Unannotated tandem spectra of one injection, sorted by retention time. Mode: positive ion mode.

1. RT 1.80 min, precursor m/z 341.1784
```
m=97.0273 h=4
m=105.0325 h=46
m=106.0380 h=9
m=110.0725 h=5
m=133.0287 h=5
m=139.1115 h=5
m=156.0738 h=10
m=158.0732 h=5
m=162.9394 h=5
m=162.9901 h=6
m=163.0737 h=100
m=164.0775 h=12
m=178.0973 h=5
m=206.0858 h=5
m=219.1766 h=5
m=223.1087 h=4
m=223.9827 h=5
m=231.0598 h=5
m=232.1370 h=6
m=257.1844 h=4
m=261.1114 h=4
m=276.1020 h=4
m=279.0367 h=6
m=290.9884 h=4
m=302.2118 h=5
m=303.0695 h=5
m=339.1094 h=13
m=341.1796 h=10
```

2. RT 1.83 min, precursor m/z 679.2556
```
m=105.0310 h=4
m=197.0508 h=4
m=197.1011 h=4
m=200.1046 h=4
m=214.9963 h=4
m=230.0785 h=5
m=241.0816 h=4
m=247.0419 h=5
m=250.1232 h=4
m=323.1654 h=4
m=334.1582 h=4
m=337.1032 h=64
m=338.1053 h=17
m=347.0846 h=4
m=359.4266 h=4
m=365.1344 h=100
m=366.1393 h=38
m=367.1393 h=11
m=414.1248 h=4
m=452.4880 h=4
m=453.2792 h=4
m=460.1026 h=4
m=470.2091 h=6
m=513.0519 h=4
m=577.1747 h=5
m=652.0546 h=4
m=660.7495 h=5
m=677.2665 h=4
```

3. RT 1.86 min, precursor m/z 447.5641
```
m=110.0706 h=51
m=129.1007 h=100
m=134.0418 h=53
m=136.0619 h=49
m=136.0853 h=51
m=167.0919 h=47
m=182.0859 h=47
m=240.1472 h=47
m=245.1095 h=55
m=253.0939 h=49
m=255.1287 h=49
m=262.1438 h=49
m=267.0852 h=49
m=290.1004 h=49
m=290.1396 h=47
m=291.0854 h=49
m=325.1792 h=53
m=355.0827 h=49
m=358.1350 h=53
m=365.1902 h=55
m=366.2054 h=53
m=368.1178 h=59
m=370.1537 h=51
m=414.1371 h=49
m=426.2736 h=53
m=441.0037 h=59
m=441.8936 h=82
m=442.2303 h=49
```

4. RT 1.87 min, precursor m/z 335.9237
```
m=110.0689 h=70
m=114.0905 h=38
m=126.0619 h=39
m=129.1001 h=100
m=139.0880 h=36
m=140.0722 h=36
m=150.0627 h=38
m=155.0902 h=38
m=186.1215 h=61
m=191.0852 h=41
m=242.1324 h=47
m=252.1310 h=56
m=253.0907 h=78
m=262.1419 h=36
m=270.1442 h=88
m=280.1263 h=83
m=281.9067 h=48
m=282.1604 h=39
m=304.1641 h=39
m=327.1700 h=39
m=329.6741 h=42
m=331.6694 h=72
m=331.9257 h=80
m=334.1414 h=36
m=335.9215 h=94
```

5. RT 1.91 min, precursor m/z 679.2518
```
m=110.0678 h=3
m=127.0393 h=3
m=163.0358 h=4
m=163.0713 h=4
m=186.0727 h=3
m=295.1132 h=3
m=331.2173 h=3
m=332.0501 h=3
m=337.1028 h=61
m=338.1068 h=14
m=364.3169 h=3
m=365.1344 h=100
m=366.0342 h=3
m=366.1394 h=32
m=367.1422 h=3
m=435.0327 h=3
m=452.9789 h=4
m=474.2965 h=5
m=488.2752 h=3
m=496.0733 h=3
m=550.4943 h=3
m=560.2396 h=4
m=581.9373 h=4
m=592.1515 h=4
m=663.2972 h=3
m=667.6927 h=4
m=675.2814 h=5
m=677.2520 h=3
```

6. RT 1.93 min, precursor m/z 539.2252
```
m=144.9565 h=7
m=163.0713 h=7
m=221.0997 h=8
m=223.0878 h=8
m=224.1016 h=10
m=225.1092 h=28
m=226.1509 h=9
m=235.0478 h=8
m=278.0841 h=7
m=337.1016 h=100
m=338.1070 h=34
m=339.1101 h=8
m=365.1317 h=20
m=366.6924 h=11
m=367.2180 h=7
m=447.1960 h=8
m=455.0375 h=9
m=468.1292 h=9
m=473.1194 h=9
m=498.0634 h=7
m=498.4884 h=8
m=498.7914 h=8
m=500.9917 h=13
m=501.1653 h=7
m=501.4858 h=7
m=509.9907 h=11
m=519.0031 h=7
m=537.1785 h=10
```

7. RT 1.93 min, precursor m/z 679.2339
```
m=212.0968 h=4
m=217.1033 h=5
m=224.0420 h=4
m=239.0485 h=4
m=241.0847 h=5
m=267.1566 h=4
m=268.0869 h=4
m=289.0632 h=4
m=291.0424 h=4
m=298.9336 h=5
m=335.1147 h=4
m=337.1021 h=50
m=338.1072 h=11
m=339.1071 h=4
m=339.1389 h=4
m=346.0816 h=4
m=365.1331 h=100
m=366.1366 h=29
m=367.1453 h=5
m=368.2016 h=5
m=425.1413 h=4
m=449.1194 h=4
m=474.4523 h=4
m=492.7974 h=4
m=539.1017 h=6
m=541.0238 h=4
m=594.1636 h=5
m=676.2943 h=7
```

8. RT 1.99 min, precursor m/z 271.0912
```
m=97.0625 h=8
m=106.0523 h=7
m=107.0473 h=9
m=109.0733 h=7
m=121.0748 h=12
m=124.0663 h=10
m=139.0836 h=13
m=139.1137 h=8
m=141.0676 h=7
m=149.9513 h=7
m=163.0406 h=7
m=178.9978 h=8
m=183.0773 h=12
m=184.0792 h=9
m=189.0432 h=9
m=192.0318 h=10
m=206.9742 h=8
m=212.0852 h=8
m=225.0043 h=9
m=226.0433 h=8
m=229.0804 h=100
m=230.0877 h=30
m=231.0415 h=9
m=234.0491 h=8
m=240.0825 h=7
m=245.0398 h=8
m=269.1342 h=8
m=269.1692 h=9
```

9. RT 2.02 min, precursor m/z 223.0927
```
m=104.8783 h=7
m=113.0306 h=6
m=117.0006 h=6
m=141.9572 h=5
m=143.9983 h=6
m=150.0634 h=6
m=151.1125 h=6
m=153.0494 h=8
m=158.9743 h=6
m=160.9885 h=7
m=161.0516 h=6
m=166.9815 h=6
m=169.9983 h=7
m=177.0693 h=7
m=177.0894 h=7
m=179.0032 h=8
m=183.0288 h=7
m=204.0671 h=7
m=204.1381 h=6
m=207.0694 h=5
m=207.1174 h=6
m=221.0740 h=5
m=221.1087 h=8
m=223.0921 h=100
```

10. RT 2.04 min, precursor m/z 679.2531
```
m=136.0761 h=4
m=139.0388 h=5
m=140.0416 h=3
m=155.0779 h=3
m=201.0847 h=3
m=204.0814 h=3
m=225.1088 h=4
m=264.0818 h=4
m=297.0702 h=3
m=297.1250 h=3
m=298.9854 h=3
m=307.1047 h=3
m=313.1020 h=4
m=337.1025 h=62
m=338.1038 h=11
m=339.1120 h=4
m=365.1349 h=100
m=366.1382 h=22
m=367.1422 h=3
m=375.0546 h=4
m=383.0856 h=6
m=394.1348 h=3
m=482.8693 h=4
m=525.2604 h=3
m=544.1270 h=4
m=567.1599 h=3
m=591.1526 h=3
m=648.6276 h=3
```

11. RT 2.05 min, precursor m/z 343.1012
```
m=95.0536 h=4
m=105.0319 h=37
m=111.0105 h=5
m=123.0400 h=4
m=135.0388 h=7
m=139.9875 h=4
m=143.0765 h=4
m=149.0603 h=4
m=151.0050 h=4
m=153.0519 h=4
m=154.0250 h=5
m=163.0734 h=100
m=164.0782 h=7
m=165.0539 h=6
m=181.0480 h=38
m=182.0520 h=9
m=193.0487 h=12
m=243.0490 h=4
m=265.0875 h=5
m=270.0567 h=5
m=283.0863 h=4
m=299.0472 h=4
m=299.1228 h=5
m=325.0878 h=7
m=327.0849 h=6
m=327.1521 h=4
m=341.2148 h=4
m=341.2743 h=4
```

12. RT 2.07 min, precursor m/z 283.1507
```
m=103.0519 h=4
m=105.0291 h=7
m=123.0562 h=6
m=142.1245 h=4
m=144.0556 h=4
m=153.0740 h=5
m=154.0694 h=5
m=161.0895 h=5
m=162.1333 h=5
m=165.0653 h=6
m=169.0431 h=5
m=194.0594 h=6
m=204.9969 h=5
m=220.1283 h=5
m=221.0614 h=6
m=221.1272 h=6
m=223.0701 h=5
m=223.1236 h=5
m=242.0828 h=19
m=244.9870 h=5
m=247.2400 h=10
m=250.1202 h=6
m=251.1053 h=8
m=251.1306 h=5
m=265.1430 h=7
m=265.1847 h=5
m=281.1289 h=11
m=283.1504 h=100
```

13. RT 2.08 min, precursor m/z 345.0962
```
m=105.0322 h=52
m=107.0518 h=5
m=110.0688 h=4
m=115.0561 h=5
m=121.0260 h=4
m=123.0448 h=15
m=126.0530 h=4
m=135.0427 h=4
m=147.0460 h=8
m=148.1117 h=5
m=163.0742 h=100
m=164.0779 h=10
m=165.0531 h=6
m=177.0498 h=5
m=179.1096 h=5
m=181.0459 h=8
m=189.1221 h=5
m=193.0472 h=52
m=194.0523 h=13
m=205.0410 h=5
m=223.0575 h=11
m=229.1177 h=5
m=248.0336 h=5
m=265.1038 h=5
m=281.0928 h=5
m=301.0550 h=5
m=327.0797 h=6
m=343.0961 h=5
```

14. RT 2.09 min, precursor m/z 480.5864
```
m=110.0713 h=19
m=125.0617 h=8
m=126.0597 h=9
m=129.1014 h=8
m=185.1680 h=8
m=193.1272 h=7
m=203.0375 h=8
m=253.0890 h=17
m=265.1610 h=15
m=297.1938 h=9
m=306.1020 h=8
m=311.1139 h=8
m=312.1147 h=8
m=315.9969 h=7
m=321.1044 h=12
m=331.1397 h=15
m=337.0957 h=11
m=348.1301 h=7
m=353.1575 h=8
m=419.2182 h=7
m=434.1416 h=10
m=438.2441 h=9
m=460.1590 h=7
m=474.5788 h=11
m=474.9290 h=15
m=478.2302 h=10
m=478.5320 h=8
m=480.5842 h=100
```

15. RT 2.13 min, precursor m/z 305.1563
```
m=94.0402 h=11
m=95.0425 h=5
m=122.0342 h=22
m=123.0373 h=5
m=137.0579 h=100
m=138.0620 h=12
m=139.0622 h=8
m=147.0344 h=5
m=149.1879 h=4
m=152.0611 h=6
m=154.0708 h=5
m=167.0123 h=4
m=179.1069 h=4
m=197.0537 h=5
m=198.0708 h=4
m=199.0430 h=4
m=200.0850 h=4
m=216.1026 h=4
m=226.0792 h=5
m=238.0628 h=4
m=241.0802 h=4
m=251.0863 h=4
m=273.1105 h=6
m=285.0834 h=4
m=285.1094 h=7
m=285.2720 h=4
m=303.0347 h=4
m=305.1563 h=19
```

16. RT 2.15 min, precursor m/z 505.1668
```
m=111.0440 h=9
m=137.0575 h=15
m=138.0582 h=12
m=144.0626 h=8
m=175.0880 h=9
m=181.0090 h=9
m=181.0652 h=7
m=183.0666 h=10
m=203.0530 h=15
m=205.0851 h=8
m=212.1055 h=10
m=224.1224 h=9
m=228.1315 h=8
m=232.1217 h=9
m=255.0302 h=7
m=267.0234 h=9
m=268.1389 h=9
m=282.0669 h=9
m=290.1409 h=8
m=321.0922 h=8
m=343.0959 h=9
m=347.1407 h=10
m=349.7231 h=8
m=402.0960 h=10
m=405.1773 h=8
m=477.0498 h=9
m=491.5668 h=9
m=505.1646 h=100
```

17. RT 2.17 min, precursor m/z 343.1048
```
m=95.0133 h=5
m=105.0327 h=60
m=110.0334 h=8
m=123.0401 h=5
m=125.0327 h=6
m=127.0392 h=5
m=153.0503 h=8
m=154.0669 h=8
m=159.0018 h=6
m=163.0742 h=100
m=164.0784 h=8
m=181.0491 h=23
m=182.0585 h=10
m=184.0675 h=8
m=185.0768 h=11
m=193.0470 h=6
m=195.0965 h=5
m=199.0601 h=5
m=201.1015 h=5
m=241.1526 h=5
m=247.1357 h=8
m=261.0630 h=5
m=268.0700 h=5
m=309.2160 h=5
m=311.2120 h=6
m=319.0115 h=6
m=323.0439 h=5
m=327.2599 h=5
```

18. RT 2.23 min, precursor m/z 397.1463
```
m=104.1019 h=7
m=108.0496 h=7
m=129.1002 h=9
m=140.0697 h=7
m=141.0054 h=6
m=141.1070 h=6
m=158.0930 h=7
m=167.0677 h=24
m=169.0803 h=8
m=172.1017 h=6
m=177.0931 h=11
m=187.0992 h=6
m=209.0768 h=100
m=210.0802 h=22
m=211.0817 h=6
m=215.1100 h=6
m=225.0221 h=6
m=269.0720 h=6
m=292.0812 h=6
m=293.0912 h=6
m=300.1034 h=6
m=313.0771 h=7
m=334.1182 h=7
m=345.1342 h=6
m=347.7219 h=8
m=353.0922 h=6
m=395.1986 h=6
m=397.1467 h=37
```

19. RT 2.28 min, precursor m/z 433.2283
```
m=110.0699 h=3
m=112.0351 h=5
m=112.1024 h=3
m=120.0764 h=4
m=127.0379 h=11
m=130.0464 h=4
m=151.0343 h=3
m=152.0549 h=4
m=156.0718 h=3
m=175.0695 h=8
m=186.0564 h=6
m=187.1075 h=5
m=203.0630 h=11
m=203.1376 h=6
m=204.0655 h=6
m=231.1677 h=21
m=232.1722 h=8
m=256.1277 h=12
m=257.1318 h=4
m=274.1382 h=9
m=284.1220 h=100
m=285.1270 h=14
m=286.1228 h=5
m=302.1331 h=37
m=303.1349 h=8
m=304.1364 h=4
m=331.1124 h=5
m=433.2274 h=9
```

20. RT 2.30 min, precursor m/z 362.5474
```
m=105.0322 h=47
m=106.0356 h=12
m=109.0584 h=8
m=123.0437 h=19
m=129.1021 h=14
m=143.1165 h=18
m=147.0416 h=19
m=151.0375 h=25
m=163.0382 h=12
m=163.0742 h=100
m=164.0778 h=36
m=171.1101 h=15
m=172.1148 h=12
m=174.0608 h=8
m=195.0687 h=8
m=211.0699 h=9
m=212.0721 h=11
m=213.1593 h=10
m=219.0616 h=9
m=221.0967 h=11
m=225.0549 h=8
m=239.0024 h=8
m=303.0843 h=23
m=304.0875 h=25
m=334.0818 h=9
m=343.1561 h=18
m=352.9839 h=9
m=360.1457 h=10
```

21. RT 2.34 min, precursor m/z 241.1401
```
m=97.9636 h=7
m=105.0355 h=8
m=111.0796 h=7
m=121.0604 h=7
m=125.0541 h=7
m=129.0628 h=6
m=132.0999 h=25
m=152.0598 h=8
m=155.0679 h=10
m=165.0878 h=9
m=168.9888 h=7
m=181.0839 h=6
m=187.1128 h=6
m=195.0466 h=7
m=195.0993 h=7
m=197.1278 h=48
m=198.1239 h=7
m=204.0898 h=6
m=207.1373 h=6
m=222.1297 h=7
m=223.0789 h=7
m=223.1293 h=10
m=225.0222 h=8
m=227.0937 h=9
m=234.1160 h=8
m=239.0880 h=13
m=239.1181 h=8
m=241.1394 h=100
```

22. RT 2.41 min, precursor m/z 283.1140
```
m=98.9717 h=6
m=105.0657 h=7
m=109.0688 h=7
m=121.0259 h=7
m=123.0421 h=6
m=125.0994 h=7
m=133.0837 h=6
m=133.1020 h=7
m=138.0652 h=6
m=161.1348 h=6
m=163.0721 h=8
m=163.1449 h=6
m=164.0858 h=6
m=190.0834 h=7
m=197.1234 h=6
m=209.0804 h=8
m=211.0227 h=6
m=219.0175 h=8
m=219.2029 h=6
m=226.0672 h=6
m=259.0720 h=6
m=261.0405 h=9
m=265.1020 h=7
m=265.1426 h=11
m=267.0981 h=9
m=276.1017 h=7
m=281.1350 h=28
m=283.1134 h=100
```

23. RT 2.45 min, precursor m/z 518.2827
```
m=98.0640 h=6
m=110.0711 h=11
m=129.1005 h=12
m=167.0677 h=9
m=181.0506 h=9
m=187.1074 h=7
m=215.1369 h=9
m=233.0569 h=7
m=241.8570 h=7
m=253.0881 h=10
m=257.1683 h=9
m=272.1221 h=9
m=281.1353 h=8
m=337.1032 h=12
m=343.1968 h=8
m=375.0696 h=6
m=385.2489 h=7
m=396.2211 h=7
m=420.2524 h=7
m=430.1222 h=7
m=465.2441 h=7
m=480.2204 h=7
m=503.9239 h=7
m=505.4336 h=6
m=512.2630 h=7
m=512.5969 h=16
m=513.3264 h=7
m=518.2808 h=100
```

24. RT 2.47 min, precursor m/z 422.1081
```
m=106.0277 h=10
m=122.0396 h=9
m=124.0394 h=26
m=137.0176 h=8
m=137.0592 h=41
m=145.0642 h=6
m=148.0608 h=6
m=201.0732 h=6
m=233.0749 h=7
m=243.0652 h=6
m=250.0675 h=16
m=253.1160 h=5
m=261.1529 h=7
m=265.1127 h=10
m=267.0624 h=6
m=268.0786 h=100
m=269.0836 h=11
m=283.0895 h=5
m=293.1091 h=6
m=327.1447 h=5
m=352.1925 h=6
m=376.0368 h=6
m=402.2196 h=5
m=403.1053 h=6
m=404.1287 h=19
m=405.1293 h=11
m=419.2098 h=6
m=422.1107 h=9
```

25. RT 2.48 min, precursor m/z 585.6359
```
m=93.0426 h=2
m=110.0705 h=3
m=129.1012 h=5
m=186.1228 h=3
m=187.1073 h=2
m=189.0873 h=3
m=199.0721 h=3
m=207.0971 h=3
m=217.0833 h=4
m=221.0776 h=3
m=235.0723 h=2
m=283.1555 h=3
m=284.1541 h=2
m=313.1230 h=3
m=323.1415 h=6
m=337.1067 h=3
m=338.1085 h=2
m=344.2032 h=2
m=365.1328 h=4
m=391.1717 h=2
m=412.2194 h=3
m=480.2196 h=2
m=481.7481 h=3
m=550.3227 h=2
m=561.3054 h=3
m=579.2926 h=2
m=583.5200 h=2
m=585.6332 h=100
```

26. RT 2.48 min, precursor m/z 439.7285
```
m=106.0489 h=35
m=110.0713 h=29
m=114.0942 h=8
m=126.0559 h=10
m=129.1013 h=23
m=139.0857 h=9
m=140.0345 h=13
m=141.1007 h=14
m=144.0667 h=13
m=159.1134 h=18
m=166.0604 h=11
m=181.1063 h=14
m=187.1038 h=10
m=199.0762 h=9
m=235.0814 h=9
m=245.1364 h=14
m=253.0940 h=18
m=263.1416 h=11
m=333.1778 h=17
m=409.1957 h=9
m=430.7274 h=27
m=430.9330 h=9
m=434.9769 h=49
m=435.2245 h=33
m=435.4742 h=15
m=435.7209 h=12
m=435.9040 h=9
m=439.7273 h=100
```

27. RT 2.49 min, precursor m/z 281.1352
```
m=106.9901 h=7
m=108.0890 h=7
m=111.1153 h=7
m=121.0260 h=7
m=149.0260 h=7
m=152.0573 h=7
m=153.0937 h=7
m=163.0764 h=7
m=165.0704 h=6
m=177.0058 h=7
m=179.0697 h=7
m=193.0612 h=9
m=194.1203 h=7
m=201.0874 h=7
m=213.1086 h=8
m=214.9964 h=7
m=221.1146 h=7
m=225.0610 h=7
m=238.0537 h=8
m=239.0886 h=7
m=251.0875 h=8
m=258.1672 h=7
m=263.0618 h=7
m=263.1240 h=7
m=265.1401 h=21
m=279.0880 h=11
m=279.1202 h=25
m=281.1327 h=100
```

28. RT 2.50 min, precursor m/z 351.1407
```
m=89.0627 h=6
m=98.9797 h=6
m=121.0260 h=8
m=124.0034 h=7
m=129.1009 h=12
m=151.0758 h=6
m=151.0954 h=14
m=178.0840 h=6
m=191.0798 h=8
m=207.1088 h=6
m=209.0733 h=7
m=219.1353 h=8
m=233.1467 h=6
m=243.1730 h=7
m=264.0042 h=7
m=273.1038 h=8
m=275.1414 h=7
m=279.1063 h=7
m=279.1528 h=6
m=292.1969 h=6
m=298.1951 h=6
m=325.0697 h=7
m=331.0871 h=7
m=332.1443 h=6
m=335.8650 h=8
m=349.1310 h=13
m=349.1576 h=8
m=351.1409 h=100
```

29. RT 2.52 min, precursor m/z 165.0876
```
m=97.1232 h=9
m=103.0523 h=14
m=105.0317 h=100
m=106.0356 h=20
m=107.0390 h=8
m=107.0823 h=10
m=109.0553 h=11
m=121.1026 h=9
m=122.0615 h=15
m=123.0532 h=11
m=125.0930 h=9
m=125.9816 h=9
m=127.9845 h=8
m=128.0114 h=9
m=129.0415 h=8
m=132.0536 h=10
m=133.0630 h=44
m=137.0276 h=11
m=139.9812 h=10
m=140.0463 h=9
m=145.0164 h=17
m=147.0851 h=11
m=148.0850 h=9
m=149.1175 h=9
m=159.0620 h=9
m=163.0358 h=10
m=163.0732 h=44
m=165.0877 h=71
```

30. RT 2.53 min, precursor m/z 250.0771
```
m=95.0807 h=20
m=107.0826 h=32
m=121.1047 h=18
m=125.0150 h=19
m=125.0950 h=41
m=130.9957 h=18
m=133.0970 h=18
m=149.0948 h=40
m=153.0961 h=18
m=159.0018 h=18
m=173.1245 h=18
m=178.9989 h=20
m=183.0019 h=19
m=184.0510 h=18
m=187.1428 h=19
m=193.0587 h=18
m=195.0605 h=21
m=203.0799 h=21
m=204.0772 h=18
m=205.0111 h=18
m=217.0582 h=23
m=217.1351 h=19
m=218.1211 h=18
m=234.0613 h=18
m=235.0947 h=26
m=237.0517 h=19
m=239.1132 h=18
m=250.0764 h=100
```

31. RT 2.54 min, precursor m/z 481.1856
```
m=122.0331 h=12
m=137.0582 h=100
m=138.0602 h=14
m=151.0389 h=11
m=151.0782 h=10
m=161.0599 h=20
m=167.0685 h=10
m=179.0689 h=14
m=182.0716 h=11
m=184.0712 h=10
m=194.0688 h=14
m=206.0684 h=10
m=211.0731 h=15
m=222.0653 h=18
m=225.1047 h=17
m=239.0670 h=12
m=265.0828 h=21
m=267.1515 h=10
m=277.1400 h=10
m=285.1085 h=19
m=297.1126 h=18
m=298.1148 h=12
m=309.1090 h=18
m=315.1207 h=73
m=327.1224 h=10
m=337.1031 h=15
m=451.1667 h=12
m=463.1642 h=11
```

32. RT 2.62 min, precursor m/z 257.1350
```
m=95.0826 h=6
m=103.0727 h=6
m=111.0796 h=22
m=115.0496 h=6
m=122.0363 h=6
m=123.0840 h=7
m=123.1171 h=6
m=133.1055 h=9
m=134.9918 h=6
m=139.0668 h=6
m=144.0626 h=6
m=145.1001 h=6
m=147.0811 h=6
m=151.1099 h=6
m=155.0629 h=7
m=155.1099 h=6
m=161.1338 h=8
m=177.1273 h=6
m=199.0962 h=9
m=205.1172 h=8
m=219.0910 h=6
m=221.0771 h=6
m=221.1203 h=6
m=223.0959 h=8
m=237.0270 h=6
m=241.1247 h=6
m=255.1285 h=8
m=257.1335 h=100
```

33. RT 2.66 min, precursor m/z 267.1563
```
m=115.0530 h=10
m=116.0606 h=5
m=117.0684 h=2
m=128.0605 h=5
m=129.0694 h=6
m=131.0488 h=2
m=141.0684 h=5
m=143.0485 h=2
m=144.0562 h=2
m=145.0633 h=3
m=157.0618 h=3
m=159.0790 h=3
m=160.0487 h=2
m=170.0685 h=2
m=171.0418 h=3
m=187.0738 h=13
m=189.0890 h=3
m=204.0751 h=7
m=207.1001 h=2
m=216.0741 h=2
m=219.0984 h=2
m=221.1149 h=2
m=231.0997 h=2
m=249.1108 h=100
m=250.1141 h=18
m=251.1152 h=2
m=265.1390 h=8
m=267.1554 h=22
```

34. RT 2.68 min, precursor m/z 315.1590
```
m=105.0312 h=29
m=115.0547 h=9
m=120.0803 h=28
m=149.0584 h=100
m=150.0590 h=13
m=151.0349 h=10
m=161.0935 h=7
m=166.0817 h=8
m=177.0914 h=9
m=178.0865 h=6
m=184.0810 h=8
m=206.0684 h=8
m=209.1173 h=9
m=211.0730 h=28
m=212.0776 h=7
m=225.0912 h=22
m=226.0989 h=9
m=237.0910 h=10
m=253.0828 h=7
m=277.1213 h=7
m=279.1351 h=91
m=280.1399 h=19
m=281.1445 h=8
m=295.1321 h=8
m=295.1915 h=7
m=296.1364 h=7
m=297.1440 h=7
m=313.1572 h=21
```

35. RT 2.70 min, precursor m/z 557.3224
```
m=129.1001 h=9
m=151.0341 h=9
m=169.0403 h=9
m=181.0464 h=31
m=186.1186 h=9
m=201.1211 h=14
m=241.0998 h=29
m=261.1167 h=9
m=265.1034 h=10
m=267.1272 h=10
m=283.1931 h=10
m=285.1537 h=10
m=301.1520 h=11
m=302.1561 h=9
m=337.1030 h=100
m=337.1595 h=15
m=338.1026 h=28
m=339.1303 h=15
m=339.1746 h=20
m=343.0993 h=10
m=366.1518 h=9
m=393.2230 h=9
m=415.2015 h=9
m=504.0711 h=9
m=513.8940 h=10
m=522.3703 h=10
m=551.5298 h=10
m=557.3225 h=34
```

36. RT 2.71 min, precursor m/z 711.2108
```
m=109.0625 h=10
m=125.0815 h=10
m=139.0398 h=9
m=183.0313 h=10
m=201.0872 h=11
m=211.0325 h=9
m=211.0709 h=10
m=222.0673 h=9
m=287.1245 h=11
m=349.1023 h=11
m=365.1349 h=31
m=366.1411 h=38
m=366.2050 h=9
m=367.1663 h=13
m=393.1836 h=10
m=409.0988 h=9
m=466.1265 h=16
m=535.5804 h=12
m=538.9676 h=10
m=549.1616 h=16
m=553.2167 h=9
m=579.0244 h=10
m=582.6516 h=12
m=609.0508 h=9
m=661.8177 h=11
m=708.4016 h=10
m=709.3510 h=12
m=711.2073 h=100
```

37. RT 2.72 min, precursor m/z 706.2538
```
m=105.0299 h=7
m=125.0571 h=6
m=157.0847 h=6
m=181.0473 h=20
m=182.0538 h=14
m=185.0756 h=9
m=195.0798 h=6
m=205.1305 h=6
m=223.0877 h=7
m=239.0146 h=6
m=262.1787 h=6
m=290.0155 h=10
m=293.0196 h=7
m=331.1536 h=7
m=340.1229 h=7
m=343.0943 h=12
m=359.1287 h=6
m=365.1343 h=100
m=366.1369 h=22
m=367.1400 h=12
m=389.1180 h=25
m=438.1396 h=6
m=527.1721 h=8
m=528.1663 h=11
m=547.1124 h=8
m=560.3803 h=9
m=607.6042 h=6
m=618.8639 h=7
```

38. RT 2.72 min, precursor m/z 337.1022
```
m=130.0756 h=3
m=166.0820 h=4
m=169.0843 h=3
m=171.1120 h=3
m=186.0725 h=3
m=209.1421 h=3
m=214.1225 h=3
m=215.0633 h=3
m=219.0805 h=4
m=229.0813 h=3
m=237.0515 h=3
m=259.1198 h=3
m=261.1496 h=3
m=264.0686 h=3
m=264.1687 h=3
m=265.1488 h=3
m=275.0751 h=3
m=276.1247 h=3
m=282.1635 h=4
m=288.2643 h=3
m=297.0527 h=3
m=301.1202 h=3
m=303.1557 h=3
m=305.1008 h=4
m=319.1508 h=3
m=335.1474 h=12
m=335.1799 h=5
m=337.1027 h=100
```

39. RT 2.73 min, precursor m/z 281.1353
```
m=95.0496 h=4
m=109.0667 h=4
m=110.0719 h=3
m=121.0254 h=8
m=121.0718 h=4
m=123.0407 h=6
m=137.0927 h=4
m=139.0359 h=13
m=149.0300 h=3
m=163.0751 h=5
m=165.0218 h=4
m=165.0851 h=5
m=171.0808 h=4
m=173.0943 h=4
m=175.0362 h=6
m=178.9977 h=4
m=183.0977 h=5
m=207.0619 h=6
m=223.1352 h=4
m=246.1458 h=4
m=251.1241 h=7
m=252.0701 h=4
m=252.1269 h=4
m=263.1259 h=6
m=265.1430 h=5
m=279.0773 h=5
m=279.1128 h=5
m=281.1336 h=100
```

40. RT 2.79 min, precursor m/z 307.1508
```
m=99.0409 h=9
m=108.0186 h=7
m=120.0742 h=7
m=123.0060 h=11
m=123.0443 h=7
m=129.0497 h=8
m=131.0843 h=7
m=137.0566 h=11
m=142.9979 h=7
m=150.0706 h=6
m=151.0391 h=7
m=157.0947 h=7
m=179.0855 h=6
m=181.0470 h=25
m=188.0658 h=7
m=200.0314 h=9
m=209.0358 h=7
m=215.1216 h=8
m=219.0182 h=8
m=251.1681 h=8
m=277.0638 h=8
m=287.0875 h=8
m=287.1616 h=7
m=289.1412 h=8
m=292.0064 h=7
m=305.1349 h=23
m=305.2363 h=8
m=307.1508 h=100
```

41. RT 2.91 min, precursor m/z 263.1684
```
m=101.0574 h=3
m=109.1009 h=3
m=110.0480 h=3
m=113.0324 h=3
m=119.0698 h=3
m=126.0408 h=3
m=139.0434 h=3
m=145.0142 h=6
m=149.0455 h=3
m=151.0758 h=4
m=154.0726 h=5
m=157.0534 h=5
m=163.0287 h=6
m=175.0626 h=6
m=182.1050 h=100
m=183.1049 h=4
m=193.0711 h=7
m=201.0774 h=7
m=204.0585 h=3
m=217.0490 h=7
m=219.0865 h=5
m=220.0632 h=3
m=225.1106 h=3
m=235.0645 h=10
m=243.1192 h=10
m=244.1215 h=4
m=261.1049 h=4
m=261.1294 h=3
```

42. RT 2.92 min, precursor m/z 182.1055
```
m=107.0698 h=14
m=123.0787 h=2
m=154.0744 h=2
m=160.0760 h=3
m=163.1317 h=100
m=164.1346 h=11
m=165.0907 h=3
m=165.1332 h=3
m=180.0708 h=4
m=182.1042 h=26
```

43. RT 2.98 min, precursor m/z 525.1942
```
m=115.0538 h=8
m=119.0850 h=8
m=150.0950 h=8
m=151.0367 h=52
m=152.0426 h=14
m=153.0911 h=9
m=169.0493 h=14
m=180.0713 h=8
m=181.0482 h=11
m=182.0271 h=15
m=182.0585 h=8
m=183.1013 h=9
m=193.0801 h=8
m=199.0177 h=8
m=199.1018 h=9
m=212.1026 h=9
m=301.0980 h=13
m=313.0892 h=32
m=314.0946 h=10
m=321.6552 h=9
m=345.1501 h=8
m=353.0660 h=10
m=365.0533 h=8
m=365.1330 h=100
m=366.1404 h=34
m=367.1950 h=8
m=418.1480 h=8
m=424.1497 h=9
```

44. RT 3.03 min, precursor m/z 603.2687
```
m=171.0324 h=2
m=191.0372 h=3
m=209.0461 h=31
m=210.0477 h=2
m=227.0580 h=38
m=228.0611 h=5
m=245.0681 h=34
m=246.0706 h=3
m=263.0794 h=17
m=415.1617 h=100
m=416.1652 h=20
m=417.1672 h=3
m=433.1722 h=3
```

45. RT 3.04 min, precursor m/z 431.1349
```
m=112.9640 h=9
m=126.9830 h=15
m=165.0550 h=6
m=184.9867 h=6
m=187.0047 h=18
m=196.9867 h=7
m=207.0107 h=7
m=225.0203 h=12
m=239.1254 h=8
m=242.1385 h=6
m=243.0272 h=16
m=245.0771 h=6
m=261.0401 h=47
m=262.0403 h=11
m=263.0367 h=17
m=266.1405 h=8
m=267.1523 h=21
m=279.0482 h=8
m=285.1606 h=7
m=298.6827 h=6
m=343.2358 h=7
m=359.1139 h=7
m=368.1177 h=7
m=412.1156 h=22
m=413.1249 h=35
m=415.1727 h=10
m=429.1342 h=10
m=431.1351 h=100
```

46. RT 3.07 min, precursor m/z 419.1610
```
m=115.0540 h=22
m=116.0590 h=14
m=117.0684 h=13
m=127.0510 h=16
m=129.0669 h=15
m=145.0661 h=35
m=146.0700 h=17
m=156.0570 h=23
m=167.0677 h=27
m=173.0583 h=22
m=190.0630 h=39
m=193.0856 h=16
m=202.0645 h=18
m=205.0846 h=100
m=206.0890 h=19
m=217.0836 h=51
m=218.0909 h=12
m=235.0932 h=55
m=247.0974 h=36
m=255.0618 h=12
m=257.0735 h=13
m=265.1048 h=43
m=266.1111 h=15
m=330.1085 h=27
m=351.1166 h=15
m=384.1492 h=12
m=401.1648 h=44
m=417.1838 h=18
```

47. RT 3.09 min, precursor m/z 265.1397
```
m=107.0490 h=3
m=109.1008 h=4
m=121.0653 h=3
m=130.0779 h=3
m=149.1320 h=3
m=163.1017 h=2
m=168.0544 h=2
m=172.0417 h=2
m=173.0590 h=4
m=177.0956 h=3
m=185.0434 h=3
m=187.8614 h=2
m=190.0583 h=3
m=191.1051 h=3
m=197.1143 h=4
m=205.0872 h=3
m=207.0915 h=2
m=207.1350 h=4
m=209.1147 h=10
m=210.1584 h=2
m=214.1197 h=2
m=229.1405 h=3
m=231.1363 h=5
m=249.1450 h=8
m=250.1514 h=3
m=259.0919 h=2
m=263.1256 h=5
m=265.1393 h=100
```

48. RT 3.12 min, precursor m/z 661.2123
```
m=97.0292 h=9
m=121.1003 h=7
m=137.0591 h=8
m=140.0464 h=15
m=149.0578 h=15
m=151.0381 h=18
m=153.0523 h=7
m=177.0538 h=18
m=178.0574 h=12
m=181.0486 h=100
m=199.0588 h=24
m=273.1106 h=11
m=274.0573 h=8
m=301.1033 h=16
m=319.1172 h=27
m=321.1263 h=7
m=325.0891 h=14
m=327.1196 h=8
m=337.1040 h=7
m=343.1013 h=52
m=344.1102 h=10
m=349.1702 h=7
m=363.1716 h=8
m=365.1320 h=25
m=491.4918 h=7
m=544.8363 h=8
m=602.3184 h=7
m=658.2426 h=7
```

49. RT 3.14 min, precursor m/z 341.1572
```
m=100.0844 h=6
m=105.0319 h=55
m=108.0600 h=8
m=109.0273 h=6
m=113.0583 h=6
m=119.0806 h=6
m=125.0186 h=6
m=135.0793 h=6
m=139.0739 h=6
m=140.0392 h=7
m=150.0511 h=7
m=153.0874 h=7
m=163.0739 h=100
m=163.1263 h=10
m=164.0739 h=13
m=169.0507 h=7
m=181.0467 h=26
m=182.0536 h=9
m=211.0557 h=6
m=245.1051 h=6
m=248.0428 h=6
m=258.0850 h=6
m=262.1531 h=6
m=283.1463 h=6
m=289.1837 h=7
m=309.1728 h=7
m=339.2090 h=10
m=341.1546 h=77
```

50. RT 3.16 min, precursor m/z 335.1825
```
m=95.0477 h=10
m=105.0320 h=17
m=106.0379 h=11
m=110.1052 h=10
m=113.0601 h=12
m=115.0538 h=12
m=123.0420 h=11
m=125.0927 h=11
m=128.0631 h=12
m=137.0624 h=10
m=149.0580 h=23
m=150.0658 h=17
m=151.1124 h=12
m=161.0615 h=12
m=165.0881 h=12
m=173.0550 h=11
m=217.0944 h=11
m=237.1004 h=11
m=239.1529 h=11
m=242.1609 h=12
m=263.2035 h=11
m=275.0906 h=14
m=277.1962 h=11
m=298.1743 h=11
m=312.0190 h=12
m=316.1450 h=11
m=320.1949 h=12
m=335.1793 h=100
```

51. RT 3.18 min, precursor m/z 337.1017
```
m=95.0845 h=3
m=107.0866 h=3
m=114.0473 h=3
m=121.0619 h=3
m=133.0974 h=3
m=134.0348 h=4
m=136.1167 h=3
m=149.1295 h=6
m=152.0817 h=4
m=169.0817 h=4
m=177.0884 h=3
m=178.0944 h=3
m=179.0668 h=3
m=185.1110 h=3
m=187.0257 h=3
m=223.0877 h=4
m=223.1305 h=4
m=225.1085 h=3
m=247.1636 h=3
m=257.0724 h=4
m=267.7157 h=3
m=302.1526 h=3
m=320.1949 h=3
m=321.1581 h=4
m=322.1831 h=3
m=334.8925 h=3
m=335.1819 h=20
m=337.1019 h=100
```

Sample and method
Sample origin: Homo sapiens
MS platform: maXis
Material: skin swab
Data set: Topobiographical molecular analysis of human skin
